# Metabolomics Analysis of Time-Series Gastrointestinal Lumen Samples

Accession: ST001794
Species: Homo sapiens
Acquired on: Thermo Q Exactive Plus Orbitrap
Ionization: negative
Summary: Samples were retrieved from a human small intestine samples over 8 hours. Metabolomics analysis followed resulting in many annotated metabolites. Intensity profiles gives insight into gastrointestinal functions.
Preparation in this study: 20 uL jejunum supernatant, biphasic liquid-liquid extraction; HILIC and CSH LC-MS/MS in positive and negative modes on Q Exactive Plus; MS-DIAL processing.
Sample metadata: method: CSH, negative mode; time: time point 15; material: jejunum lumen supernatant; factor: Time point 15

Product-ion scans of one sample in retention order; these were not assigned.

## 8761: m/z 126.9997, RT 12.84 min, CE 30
{"mz": [108.3906, 120.2486],
 "relInt": [100, 98]}

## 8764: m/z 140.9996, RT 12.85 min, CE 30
{"mz": [100.4113, 106.0008],
 "relInt": [91, 100]}

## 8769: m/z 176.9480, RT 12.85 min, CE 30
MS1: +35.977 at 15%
{"mz": [94.9789, 156.9106, 156.9416, 156.9812, 158.9372, 174.9533, 176.9480],
 "relInt": [1, 1, 100, 1, 7, 2, 18]}

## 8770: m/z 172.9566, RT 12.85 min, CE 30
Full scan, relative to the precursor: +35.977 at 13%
{"mz": [76.9686, 154.9459, 172.9566],
 "relInt": [2, 100, 20]}

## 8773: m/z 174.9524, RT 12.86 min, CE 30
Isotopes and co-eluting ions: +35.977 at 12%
{"mz": [154.9459, 154.9762, 156.9415, 172.9565, 174.9523],
 "relInt": [100, 1, 38, 14, 16]}

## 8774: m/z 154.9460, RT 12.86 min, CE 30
{"mz": [71.9786, 72.9916, 134.9740, 154.9459],
 "relInt": [1, 14, 8, 100]}

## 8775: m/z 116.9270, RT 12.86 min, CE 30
{"mz": [71.9310, 72.1490, 99.9242, 116.9264],
 "relInt": [1, 1, 27, 100]}

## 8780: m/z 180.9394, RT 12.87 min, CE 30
{"mz": [98.9703, 99.0051, 160.9330, 180.9393],
 "relInt": [8, 1, 100, 41]}

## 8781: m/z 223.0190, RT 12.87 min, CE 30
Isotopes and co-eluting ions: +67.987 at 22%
{"mz": [99.0050, 141.0154, 202.9821, 203.0362],
 "relInt": [3, 100, 2, 2]}

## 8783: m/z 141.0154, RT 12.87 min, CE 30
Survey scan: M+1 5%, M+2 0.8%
{"mz": [70.0842, 73.8853, 80.8972, 83.0432, 91.1052, 91.1265, 92.0152, 102.9226, 118.8707, 127.8340],
 "relInt": [100, 90, 92, 95, 90, 88, 85, 85, 92, 87]}

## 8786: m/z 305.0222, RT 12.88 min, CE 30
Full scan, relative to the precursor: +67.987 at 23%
{"mz": [72.9991, 99.0042, 116.9714, 141.0154, 166.1507, 222.9312],
 "relInt": [3, 4, 4, 100, 3, 4]}

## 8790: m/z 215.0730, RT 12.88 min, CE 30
{"mz": [93.0519, 143.9988, 147.0991, 149.1152, 154.9458, 172.9562, 176.9475, 178.9434, 196.9925, 215.0728],
 "relInt": [2, 2, 5, 12, 26, 4, 4, 7, 3, 100]}

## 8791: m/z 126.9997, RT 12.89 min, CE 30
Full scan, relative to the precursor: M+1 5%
{"mz": [105.2035, 112.8582],
 "relInt": [87, 100]}

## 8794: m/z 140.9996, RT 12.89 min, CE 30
{"mz": [92.9270, 98.6525, 115.2571, 130.9733, 138.9997],
 "relInt": [100, 94, 84, 93, 92]}

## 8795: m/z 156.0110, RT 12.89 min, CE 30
{"mz": [78.9719, 92.0490, 156.0111],
 "relInt": [2, 51, 100]}

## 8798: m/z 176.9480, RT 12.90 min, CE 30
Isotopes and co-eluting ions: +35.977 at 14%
{"mz": [94.9788, 156.9416, 158.9373, 174.9529, 176.9479],
 "relInt": [2, 100, 8, 1, 20]}

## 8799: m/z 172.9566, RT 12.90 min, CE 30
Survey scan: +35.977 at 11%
{"mz": [76.9684, 154.9459, 154.9766, 172.9566],
 "relInt": [2, 100, 2, 20]}

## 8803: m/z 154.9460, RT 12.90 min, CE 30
{"mz": [72.9916, 76.8890, 125.9852, 132.1350, 134.9739, 154.9459],
 "relInt": [11, 1, 1, 1, 6, 100]}

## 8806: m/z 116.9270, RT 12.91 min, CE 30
{"mz": [99.9244, 105.8404, 114.6617, 116.9265],
 "relInt": [29, 1, 1, 100]}

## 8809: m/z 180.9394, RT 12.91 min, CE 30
{"mz": [98.9703, 99.0046, 160.9330, 180.9393],
 "relInt": [9, 1, 100, 43]}

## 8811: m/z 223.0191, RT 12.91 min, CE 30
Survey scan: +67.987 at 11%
{"mz": [141.0154, 203.0337],
 "relInt": [100, 4]}

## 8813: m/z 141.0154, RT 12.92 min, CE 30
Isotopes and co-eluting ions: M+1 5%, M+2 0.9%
{"mz": [76.9572, 81.1062, 86.0796, 123.0520],
 "relInt": [91, 100, 84, 95]}

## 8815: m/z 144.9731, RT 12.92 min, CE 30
{"mz": [82.9866, 98.1149, 111.7685, 115.2588],
 "relInt": [86, 98, 99, 100]}

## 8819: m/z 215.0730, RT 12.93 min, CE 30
{"mz": [143.9990, 147.1000, 149.1154, 154.9459, 158.9375, 172.9555, 176.9477, 178.9445, 196.9923, 215.0728],
 "relInt": [2, 6, 10, 27, 2, 6, 5, 7, 3, 100]}

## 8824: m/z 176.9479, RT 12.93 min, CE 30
{"mz": [76.9688, 94.9793, 156.9108, 156.9416, 158.9373, 174.9530, 176.9478],
 "relInt": [1, 1, 1, 100, 8, 2, 19]}

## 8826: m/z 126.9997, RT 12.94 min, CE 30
{"mz": [114.2458, 124.8313],
 "relInt": [97, 100]}

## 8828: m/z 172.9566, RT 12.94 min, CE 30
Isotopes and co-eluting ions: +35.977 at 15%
{"mz": [76.9685, 154.9150, 154.9459, 172.9565],
 "relInt": [3, 1, 100, 19]}

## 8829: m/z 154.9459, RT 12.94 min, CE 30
{"mz": [72.9915, 112.0278, 134.9742, 154.9459],
 "relInt": [10, 1, 4, 100]}

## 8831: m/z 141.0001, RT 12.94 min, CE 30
{"mz": [79.1127, 138.8323, 139.4725],
 "relInt": [85, 100, 98]}

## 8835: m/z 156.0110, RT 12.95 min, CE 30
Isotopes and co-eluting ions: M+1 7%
{"mz": [78.9716, 79.9797, 92.0490, 156.0110],
 "relInt": [2, 2, 50, 100]}
